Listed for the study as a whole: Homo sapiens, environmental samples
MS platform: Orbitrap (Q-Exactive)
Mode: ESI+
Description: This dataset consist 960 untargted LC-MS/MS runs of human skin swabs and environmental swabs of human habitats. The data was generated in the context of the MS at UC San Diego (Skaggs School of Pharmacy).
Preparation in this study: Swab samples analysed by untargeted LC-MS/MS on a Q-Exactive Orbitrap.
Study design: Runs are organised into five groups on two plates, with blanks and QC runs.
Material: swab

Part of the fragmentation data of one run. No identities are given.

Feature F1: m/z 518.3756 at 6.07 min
81.0709: 1
107.0586: 1
128.0835: 4
249.0676: 10
250.0731: 1
299.0661: 1
305.1298: 34
306.1326: 8
361.1493: 4
361.1923: 100
362.1956: 29
363.2034: 2
417.2548: 50
418.2583: 18
419.2684: 2
437.1324: 1
473.2543: 3
473.3174: 49
474.3204: 23
475.3299: 4

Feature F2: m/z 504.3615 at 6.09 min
85.0773: 5
87.0927: 6
235.0147: 4
235.0555: 19
291.0834: 13
291.1191: 49
311.2978: 6
347.1418: 12
347.1769: 100
348.1799: 29
403.2054: 15
403.2468: 47
404.2035: 6
404.2504: 17
459.3125: 20
460.3151: 7

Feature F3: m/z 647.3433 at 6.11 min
89.0611: 2
112.0878: 1
115.0769: 1
117.0924: 1
133.0878: 2
145.1708: 1
177.1150: 1
195.0618: 1
212.0882: 1
227.1528: 1
244.9123: 1
341.2697: 1
355.2862: 1
385.3002: 1
394.4095: 1
413.3291: 1
426.4091: 1
457.3557: 1
470.6824: 1
523.4225: 2
524.4606: 3
527.3925: 10
528.3925: 4
529.4014: 1
567.3958: 1
568.4763: 7
589.6306: 1
647.3419: 100

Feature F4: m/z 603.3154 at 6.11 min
85.0774: 5
87.0928: 2
89.0610: 5
100.1135: 5
112.0881: 1
133.0876: 2
142.9400: 1
145.1712: 2
177.1297: 4
207.1036: 1
239.0882: 2
263.1657: 2
334.8041: 1
341.2717: 1
355.2842: 2
479.4025: 6
483.3647: 14
484.3758: 4
523.3675: 4
524.4505: 10
530.8368: 1
544.2957: 1
603.3151: 100

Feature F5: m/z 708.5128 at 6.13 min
89.0603: 6
117.0925: 3
133.0858: 5
177.1140: 2
327.0771: 7
383.1401: 25
384.1433: 9
439.1460: 2
439.2029: 55
440.2060: 21
441.2171: 2
495.1643: 3
495.2654: 100
496.2024: 2
496.2690: 45
497.2731: 6
501.3862: 2
551.3279: 56
552.3315: 27
553.3334: 4
607.2991: 2
607.3907: 54
608.3935: 27
609.3987: 6
612.5068: 3
663.4534: 51
664.4574: 31
665.4556: 7

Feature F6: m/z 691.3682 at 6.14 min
85.0775: 7
87.0929: 7
89.0608: 26
89.9309: 8
91.9298: 6
112.0884: 9
117.0923: 16
133.0873: 15
279.0612: 10
341.2702: 14
355.2867: 9
385.2988: 13
399.3115: 9
400.3197: 9
501.3800: 25
517.9986: 7
523.4105: 8
571.4184: 100
572.4321: 28
612.5150: 36

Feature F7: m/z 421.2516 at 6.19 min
133.0875: 3
149.0251: 2
171.1392: 3
173.0135: 7
174.9918: 3
177.0071: 2
187.0280: 2
189.0055: 12
203.0237: 3
335.1727: 19
336.1745: 3
337.1819: 21
338.1895: 3
339.1977: 14
340.2049: 4
341.2052: 6
353.1856: 7
355.1927: 20
356.2007: 3
357.2081: 100
358.2110: 24
359.2107: 17
375.2182: 49
376.2205: 12
377.2228: 14
377.2701: 2
380.2297: 3
395.2360: 3

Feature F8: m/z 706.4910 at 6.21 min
87.0451: 9
89.0609: 15
117.0917: 7
133.0871: 15
247.2083: 7
258.8774: 5
327.0789: 7
363.2365: 5
383.1485: 21
429.7448: 5
439.2030: 45
440.2136: 6
456.5208: 5
495.2650: 100
496.2736: 8
501.3875: 5
516.4373: 5
551.3290: 54
552.3416: 18
580.6658: 5
607.3901: 55
608.4044: 26
663.4544: 50
664.4689: 19

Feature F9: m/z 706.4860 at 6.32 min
89.0608: 17
117.0922: 8
178.9081: 25
222.7423: 5
258.8722: 100
281.8423: 6
291.2335: 6
383.1456: 8
399.3125: 10
439.2120: 30
448.4142: 5
471.3721: 8
495.2649: 52
551.3397: 28
552.3366: 7
607.4011: 30
608.4080: 11
663.4672: 22
679.6094: 6
706.4905: 34

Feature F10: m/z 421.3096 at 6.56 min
309.1851: 5
310.1919: 1
357.2136: 2
359.2133: 1
365.2471: 16
366.2498: 6
377.2270: 1
421.3096: 100

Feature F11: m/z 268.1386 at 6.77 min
81.0708: 9
83.0864: 7
89.0611: 32
95.0871: 27
97.1023: 10
98.9847: 100
99.0457: 6
109.1022: 6
110.0727: 17
133.0865: 36
135.1181: 7
137.1338: 5
147.0679: 7
155.0477: 7
161.0840: 6
165.0094: 7
177.1130: 9
185.0030: 17
186.0790: 6
195.1227: 83
200.0956: 9
223.1207: 31
227.1064: 11
228.2345: 10
229.1216: 10
241.1210: 6
259.8364: 5
268.1350: 28

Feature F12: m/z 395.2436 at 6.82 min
85.0660: 4
85.0773: 6
93.0706: 4
97.0022: 3
112.0880: 4
124.0429: 4
331.1805: 6
349.1932: 9
349.2409: 32
350.2421: 8
395.2410: 100

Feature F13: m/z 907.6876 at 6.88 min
91.0586: 9
115.0769: 7
147.1210: 6
171.0165: 31
197.0142: 24
213.0096: 38
214.9889: 30
229.0012: 100
230.0040: 18
232.9992: 12
239.1168: 8
247.0116: 35
254.9653: 5
255.0021: 6
267.0924: 7
281.1091: 18
283.0869: 7
307.2167: 8
339.0973: 7
409.1770: 5
433.3002: 64
434.3060: 7
562.8524: 5
601.4882: 67
602.4868: 48
653.7648: 6
724.8590: 6
747.5788: 7

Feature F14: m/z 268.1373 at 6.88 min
81.0458: 7
83.0865: 7
85.0656: 7
85.1023: 10
87.0928: 7
89.0603: 45
95.0869: 24
97.1024: 12
98.9856: 100
109.1025: 8
110.0724: 11
122.0726: 11
123.1179: 7
124.0880: 8
133.0877: 36
148.0895: 6
177.1132: 7
185.0029: 10
186.0788: 17
188.0948: 9
195.1258: 73
199.1140: 8
223.1208: 23
227.1069: 19
228.2338: 10
229.1217: 9
260.2609: 6
268.1354: 32

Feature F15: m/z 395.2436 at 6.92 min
77.8839: 5
85.0771: 5
158.9965: 6
174.9916: 7
189.0077: 17
287.2027: 5
303.2318: 9
331.1807: 8
342.9057: 5
349.1967: 12
349.2403: 36
350.2432: 8
395.2408: 100

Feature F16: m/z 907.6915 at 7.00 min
171.0158: 18
171.9941: 5
197.0143: 18
198.9929: 10
199.9920: 5
213.0100: 29
214.9888: 29
229.0015: 100
230.0053: 10
230.9829: 8
232.9996: 20
239.1160: 9
240.9858: 9
247.0122: 30
248.9927: 5
254.9651: 6
255.0022: 10
267.0921: 13
281.1100: 20
283.0877: 6
307.2172: 5
325.0789: 6
433.2977: 47
434.3071: 19
550.4979: 5
601.4863: 59
602.4893: 35
603.4954: 6

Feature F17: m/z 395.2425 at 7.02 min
89.0607: 3
110.0725: 7
112.0884: 5
173.0123: 4
174.9917: 4
176.9901: 3
177.0073: 6
189.0076: 7
198.9303: 4
246.2337: 3
303.2316: 9
331.1840: 16
333.1763: 6
349.2350: 44
350.2412: 6
395.2409: 100

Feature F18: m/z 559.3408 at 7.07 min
85.0773: 7
87.0928: 3
95.0504: 5
112.0882: 2
127.0226: 5
128.9229: 8
149.0978: 5
151.1127: 1
156.1754: 1
183.0852: 2
188.9782: 2
204.9539: 8
222.9440: 4
222.9646: 72
223.9681: 6
224.9638: 5
261.0204: 5
278.9839: 3
279.0271: 100
280.0295: 15
281.0235: 7
335.0891: 17
336.0944: 3

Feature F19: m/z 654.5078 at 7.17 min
85.1023: 5
89.0608: 5
117.0926: 8
131.9215: 4
177.1290: 5
191.1087: 5
219.1040: 8
233.1898: 41
234.1951: 7
237.1140: 5
273.1888: 6
295.1715: 13
339.2019: 5
349.2214: 16
395.2256: 5
405.3004: 4
433.2788: 7
434.2855: 5
451.2871: 9
563.4200: 20
564.4198: 8
581.4296: 6
593.2966: 4
619.4720: 100
620.4764: 50
637.4915: 17
638.4969: 9
640.7964: 5

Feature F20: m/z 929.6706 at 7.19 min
87.0449: 4
95.8714: 2
117.0917: 2
142.8158: 2
403.3932: 3
516.3260: 2
724.1177: 2
929.6707: 100

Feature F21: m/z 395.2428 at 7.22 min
85.0771: 2
95.0870: 3
96.9713: 2
110.0725: 3
112.0879: 4
133.1035: 2
158.9967: 3
173.0127: 4
174.9919: 4
177.0077: 3
180.1649: 2
189.0068: 6
208.2652: 2
276.0332: 2
303.2350: 9
304.2354: 2
308.9975: 2
324.8780: 2
331.1833: 9
349.1949: 5
349.2349: 46
350.2450: 10
395.2402: 100

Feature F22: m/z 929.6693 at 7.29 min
86.3514: 1
134.3752: 2
237.6191: 1
916.5416: 2
929.6700: 100

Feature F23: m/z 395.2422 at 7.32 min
76.9178: 2
89.0608: 2
90.9778: 4
110.0719: 3
158.9651: 2
174.9915: 2
177.0068: 3
189.0081: 4
203.0218: 2
206.1199: 2
281.8386: 2
295.2952: 2
303.2344: 11
304.2366: 2
313.1697: 2
331.1834: 3
333.1764: 2
347.1832: 2
349.1940: 7
349.2339: 41
350.2461: 9
351.1892: 3
395.2405: 100

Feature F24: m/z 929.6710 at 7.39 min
193.7803: 1
343.8104: 1
359.3509: 1
929.6711: 100

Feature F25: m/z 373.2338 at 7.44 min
90.9771: 79
110.0728: 4
112.0882: 4
115.8745: 4
142.8663: 3
157.1456: 4
239.1163: 4
243.7550: 4
327.1927: 10
327.2263: 100
328.2308: 35
373.2377: 30

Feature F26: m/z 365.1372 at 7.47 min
95.0032: 5
110.0724: 6
112.0884: 7
184.8910: 6
247.9053: 5
257.2300: 6
303.2365: 27
319.2294: 18
359.7714: 6
365.1344: 100

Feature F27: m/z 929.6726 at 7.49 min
115.0774: 1
117.0925: 1
131.0345: 1
221.1897: 1
227.1400: 1
466.1982: 1
570.9019: 1
929.6708: 100

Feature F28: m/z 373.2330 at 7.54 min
81.0712: 3
85.0773: 5
90.9771: 80
112.0882: 4
122.0724: 4
129.0540: 3
189.8673: 3
195.1986: 3
220.0512: 3
327.1927: 7
327.2268: 100
328.2304: 26
329.1744: 4
348.3236: 4
373.2363: 31

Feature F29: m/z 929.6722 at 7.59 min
382.9861: 1
657.6240: 1
929.6714: 100

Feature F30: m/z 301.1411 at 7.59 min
80.9489: 63
90.9777: 49
91.0787: 41
97.0769: 60
107.0216: 42
107.9680: 73
109.0772: 55
110.0725: 100
112.0878: 61
137.0832: 50
148.0635: 45
149.0837: 60
151.0998: 49
161.0831: 43
174.0212: 47
175.0995: 46
176.0962: 57
185.9799: 45
189.1143: 49
211.1278: 59
214.1100: 46
261.1880: 78

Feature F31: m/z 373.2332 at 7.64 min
83.0863: 2
90.9771: 75
97.1026: 2
112.0885: 3
123.9586: 2
264.9072: 3
269.1625: 3
307.1295: 2
313.1338: 2
327.1919: 4
327.2269: 100
328.2302: 25
373.2374: 28

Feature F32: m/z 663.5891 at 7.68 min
90.9775: 1
117.0921: 1
233.2041: 1
255.0602: 1
309.2821: 1
311.2970: 1
322.3407: 1
327.0818: 1
367.4450: 1
383.1463: 2
438.0057: 1
439.2092: 1
495.2762: 4
496.2743: 1
551.3375: 2
552.3395: 1
555.3001: 1
663.5890: 100

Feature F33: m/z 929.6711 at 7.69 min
75.0033: 1
101.8948: 1
501.6574: 1
543.1612: 1
807.3056: 1
929.6718: 100

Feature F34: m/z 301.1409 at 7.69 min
80.9490: 39
83.0614: 26
90.9779: 34
97.0772: 30
107.0229: 30
109.0773: 34
111.0930: 33
112.0878: 48
136.0880: 26
138.1040: 27
148.0883: 29
151.0997: 26
162.1045: 26
218.1049: 23
247.7919: 24
261.1882: 100

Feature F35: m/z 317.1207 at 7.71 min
80.9485: 30
82.9456: 14
90.9773: 13
97.0773: 2
99.8994: 1
103.9530: 1
110.9298: 1
111.0927: 2
112.0879: 1
122.0724: 1
241.9760: 1
253.8639: 2
315.2441: 1
317.1207: 100

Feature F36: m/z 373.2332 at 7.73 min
80.9485: 26
82.9460: 2
90.9771: 100
106.9549: 2
158.9660: 3
170.9654: 3
201.1969: 2
253.1225: 2
283.2660: 3
315.1953: 3
327.2267: 93
328.2305: 22
355.2304: 2
365.0789: 2
373.2348: 29

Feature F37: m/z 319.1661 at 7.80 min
90.9779: 3
113.9639: 5
149.0719: 2
159.9713: 2
184.8625: 3
184.8914: 2
198.8408: 2
198.8543: 4
199.8929: 2
200.8548: 2
216.8524: 8
216.8628: 2
217.9046: 3
226.8526: 3
234.8601: 23
244.8596: 15
245.8643: 2
246.8566: 7
254.8439: 14
255.8502: 3
256.8434: 23
272.8547: 39
273.8564: 11
274.8123: 3
274.8543: 100
295.8734: 2
297.8752: 8
319.1663: 82
